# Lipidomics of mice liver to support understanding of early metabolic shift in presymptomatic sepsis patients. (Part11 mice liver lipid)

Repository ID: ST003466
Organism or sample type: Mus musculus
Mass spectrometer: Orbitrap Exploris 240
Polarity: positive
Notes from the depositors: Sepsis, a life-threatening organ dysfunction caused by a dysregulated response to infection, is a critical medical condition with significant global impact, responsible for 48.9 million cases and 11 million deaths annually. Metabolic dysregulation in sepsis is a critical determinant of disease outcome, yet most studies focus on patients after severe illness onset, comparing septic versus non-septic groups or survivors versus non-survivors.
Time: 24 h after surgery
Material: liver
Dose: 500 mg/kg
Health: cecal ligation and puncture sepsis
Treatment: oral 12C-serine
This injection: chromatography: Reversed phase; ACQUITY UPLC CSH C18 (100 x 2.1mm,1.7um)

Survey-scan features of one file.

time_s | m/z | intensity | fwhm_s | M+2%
792 | 846.632 | 4.7e5 | 9 | -
792 | 847.621 | 4.4e5 | 9 | -
792 | 1009.748 | 4.1e5 | 14 | -
792 | 881.257 | 4.1e5 | 6 | -
792 | 801.964 | 4.1e5 | 7 | -
792 | 662.497 | 3.7e5 | 4 | -
792 | 759.233 | 3.5e5 | 8 | -
792 | 540.447 | 3.4e5 | 11 | -
792 | 1097.315 | 3.1e5 | 7 | -
793 | 703.482 | 1.2e6 | 5 | -
793 | 778.073 | 1.0e6 | 6 | -
793 | 809.092 | 9.7e5 | 5 | -
793 | 723.531 | 9.6e5 | 65 | -
793 | 203.086 | 9.6e5 | 4 | -
793 | 779.823 | 9.5e5 | 4 | -
793 | 779.573 | 9.4e5 | 4 | -
793 | 787.078 | 8.8e5 | 4 | -
793 | 650.572 | 8.3e5 | 3 | -
793 | 771.470 | 7.9e5 | 3 | -
793 | 772.583 | 7.8e5 | 5 | -
793 | 757.555 | 6.7e5 | 4 | -
793 | 801.838 | 6.3e5 | 11 | -
793 | 838.114 | 6.3e5 | 7 | -
793 | 756.182 | 6.2e5 | 5 | -
793 | 716.525 | 6.0e5 | 9 | -
793 | 735.543 | 6.0e5 | 11 | -
793 | 820.602 | 5.8e5 | 5 | -
793 | 875.647 | 5.8e5 | 12 | -
793 | 985.233 | 5.4e5 | 5 | -
793 | 734.046 | 5.2e5 | 9 | -
793 | 719.535 | 5.1e5 | 9 | -
793 | 691.671 | 4.9e5 | 5 | -
793 | 699.470 | 4.7e5 | 3 | -
793 | 857.635 | 4.7e5 | 14 | -
793 | 720.536 | 4.5e5 | 9 | -
793 | 710.395 | 4.2e5 | 6 | -
793 | 600.572 | 4.2e5 | 4 | -
793 | 743.047 | 3.8e5 | 9 | -
793 | 361.366 | 3.4e5 | 16 | -
793 | 726.961 | 3.4e5 | 5 | -
793 | 978.760 | 3.1e5 | 5 | -
793 | 1006.722 | 3.1e5 | 8 | -
793 | 818.099 | 1.2e6 | 8 | -
793 | 774.568 | 1.2e6 | 9 | -
793 | 803.590 | 1.1e6 | 8 | -
793 | 794.083 | 9.5e5 | 3 | -
793 | 814.473 | 9.4e5 | 7 | -
793 | 810.719 | 7.5e5 | 8 | -
793 | 781.577 | 7.4e5 | 11 | -
793 | 740.550 | 7.4e5 | 7 | -
793 | 787.204 | 7.2e5 | 3 | -
793 | 640.564 | 6.6e5 | 6 | -
793 | 753.557 | 6.6e5 | 11 | -
793 | 760.226 | 6.4e5 | 6 | -
793 | 800.087 | 6.3e5 | 7 | -
793 | 933.691 | 6.3e5 | 8 | -
793 | 799.963 | 6.2e5 | 7 | -
793 | 848.272 | 6.0e5 | 3 | -
793 | 748.664 | 5.9e5 | 6 | -
793 | 834.616 | 5.6e5 | 13 | -
793 | 867.636 | 5.5e5 | 5 | -
793 | 774.195 | 5.3e5 | 3 | -
793 | 810.846 | 5.3e5 | 8 | -
793 | 767.190 | 5.3e5 | 5 | -
793 | 827.607 | 5.0e5 | 12 | -
793 | 822.936 | 4.7e5 | 3 | -
793 | 798.260 | 4.6e5 | 6 | -
793 | 747.055 | 4.6e5 | 7 | -
793 | 784.577 | 4.6e5 | 9 | -
793 | 734.207 | 4.5e5 | 3 | -
793 | 836.956 | 4.3e5 | 9 | -
793 | 922.680 | 4.1e5 | 7 | -
793 | 735.254 | 4.0e5 | 6 | -
793 | 438.379 | 3.9e5 | 22 | -
793 | 757.890 | 3.8e5 | 5 | -
793 | 740.878 | 3.7e5 | 7 | -
793 | 706.853 | 3.6e5 | 6 | -
793 | 864.638 | 3.4e5 | 9 | -
793 | 907.667 | 3.3e5 | 5 | -
793 | 468.390 | 2.9e5 | 14 | -
794 | 618.583 | 1.1e6 | 5 | -
794 | 812.597 | 1.0e6 | 3 | -
794 | 759.896 | 1.0e6 | 3 | -
794 | 743.546 | 1.0e6 | 9 | -
794 | 799.838 | 9.9e5 | 5 | -
794 | 805.591 | 9.1e5 | 5 | -
794 | 825.604 | 9.0e5 | 5 | -
794 | 624.236 | 7.9e5 | 11 | 40
794 | 761.438 | 7.5e5 | 4 | -
794 | 810.969 | 6.9e5 | 6 | -
794 | 776.574 | 6.6e5 | 15 | -
794 | 763.439 | 6.4e5 | 7 | -
794 | 812.472 | 6.0e5 | 10 | -
794 | 835.615 | 5.7e5 | 15 | -
794 | 774.319 | 5.4e5 | 7 | -
794 | 770.694 | 5.4e5 | 5 | -
794 | 718.531 | 5.1e5 | 5 | -
794 | 801.466 | 5.0e5 | 11 | -
794 | 809.218 | 5.0e5 | 7 | -
794 | 798.336 | 4.7e5 | 5 | -
794 | 774.447 | 4.5e5 | 9 | -
794 | 779.698 | 4.0e5 | 9 | -
794 | 452.395 | 3.9e5 | 16 | -
794 | 737.216 | 3.7e5 | 12 | -
794 | 1126.333 | 3.5e5 | 10 | -
794 | 749.838 | 3.2e5 | 4 | -
795 | 789.080 | 8.7e5 | 8 | -
795 | 761.560 | 7.7e5 | 8 | -
795 | 767.064 | 7.6e5 | 8 | -
795 | 832.610 | 7.5e5 | 11 | -
795 | 783.452 | 7.4e5 | 10 | -
795 | 814.222 | 7.1e5 | 7 | -
795 | 788.705 | 7.0e5 | 6 | -
795 | 754.889 | 6.8e5 | 9 | -
795 | 781.699 | 6.6e5 | 7 | -
795 | 748.553 | 5.9e5 | 9 | -
795 | 808.970 | 5.7e5 | 11 | -
795 | 720.871 | 5.5e5 | 5 | -
795 | 791.585 | 5.5e5 | 11 | -
795 | 794.334 | 5.2e5 | 9 | -
795 | 806.969 | 5.1e5 | 9 | -
795 | 826.859 | 4.9e5 | 9 | -
795 | 825.230 | 4.8e5 | 9 | -
795 | 965.710 | 4.7e5 | 7 | -
795 | 756.734 | 4.1e5 | 3 | -
795 | 749.887 | 4.0e5 | 9 | -
795 | 717.869 | 3.9e5 | 12 | -
795 | 754.431 | 2.4e5 | 7 | -
795 | 796.085 | 7.9e5 | 12 | -
795 | 743.660 | 7.2e5 | 3 | -
795 | 766.235 | 6.5e5 | 9 | -
795 | 827.233 | 6.3e5 | 7 | -
795 | 808.593 | 6.1e5 | 11 | -
795 | 771.233 | 5.6e5 | 6 | -
795 | 834.236 | 5.3e5 | 8 | -
795 | 828.983 | 5.1e5 | 10 | -
795 | 772.688 | 5.0e5 | 9 | -
795 | 819.853 | 4.5e5 | 5 | -
795 | 775.823 | 4.2e5 | 6 | -
795 | 756.668 | 4.2e5 | 7 | -
795 | 811.097 | 4.1e5 | 4 | -
795 | 764.896 | 3.9e5 | 10 | -
795 | 804.967 | 3.8e5 | 5 | -
795 | 368.425 | 3.6e5 | 29 | -
795 | 834.485 | 3.5e5 | 5 | -
795 | 777.698 | 3.5e5 | 5 | -
795 | 821.976 | 2.8e5 | 5 | -
796 | 808.844 | 7.3e5 | 4 | -
796 | 834.366 | 7.0e5 | 3 | -
796 | 828.858 | 6.8e5 | 3 | -
796 | 1140.594 | 6.6e5 | 7 | -
796 | 830.609 | 6.3e5 | 13 | -
796 | 823.357 | 5.9e5 | 6 | -
796 | 750.108 | 5.7e5 | 7 | -
796 | 832.483 | 5.4e5 | 6 | -
796 | 894.660 | 5.1e5 | 6 | -
796 | 854.250 | 5.0e5 | 4 | -
796 | 772.901 | 4.9e5 | 5 | -
796 | 892.661 | 4.7e5 | 11 | -
796 | 825.357 | 4.6e5 | 7 | -
796 | 796.212 | 4.5e5 | 7 | -
796 | 793.916 | 4.4e5 | 11 | -
796 | 755.001 | 4.3e5 | 9 | -
796 | 783.326 | 4.2e5 | 12 | -
796 | 778.578 | 3.9e5 | 3 | -
796 | 743.438 | 3.9e5 | 7 | -
796 | 854.501 | 3.9e5 | 4 | -
796 | 763.067 | 3.8e5 | 7 | -
796 | 746.995 | 3.7e5 | 5 | -
796 | 841.368 | 3.5e5 | 4 | -
796 | 795.962 | 3.4e5 | 5 | -
797 | 790.583 | 9.7e5 | 6 | -
797 | 823.605 | 8.8e5 | 10 | -
797 | 764.569 | 8.0e5 | 16 | -
797 | 822.602 | 7.9e5 | 7 | -
797 | 761.449 | 7.2e5 | 4 | -
797 | 816.099 | 6.6e5 | 9 | -
797 | 915.880 | 6.1e5 | 5 | -
797 | 805.096 | 6.1e5 | 5 | -
797 | 841.614 | 6.0e5 | 11 | -
797 | 774.352 | 5.8e5 | 5 | -
797 | 817.851 | 5.7e5 | 9 | -
797 | 818.563 | 5.3e5 | 3 | -
797 | 836.115 | 4.8e5 | 5 | -
797 | 751.776 | 4.8e5 | 6 | -
797 | 746.889 | 4.4e5 | 11 | -
797 | 843.120 | 4.4e5 | 7 | -
797 | 751.558 | 4.2e5 | 10 | -
797 | 854.127 | 4.2e5 | 8 | -
797 | 839.866 | 3.9e5 | 5 | -
797 | 742.213 | 3.6e5 | 7 | -
797 | 788.955 | 3.5e5 | 3 | -
797 | 815.850 | 3.5e5 | 7 | -
797 | 496.421 | 2.9e5 | 10 | -
797 | 799.595 | 9.7e5 | 7 | -
797 | 810.598 | 9.1e5 | 12 | -
797 | 759.566 | 9.0e5 | 15 | -
797 | 780.796 | 7.9e5 | 5 | -
797 | 756.558 | 7.0e5 | 12 | -
797 | 821.604 | 6.6e5 | 12 | -
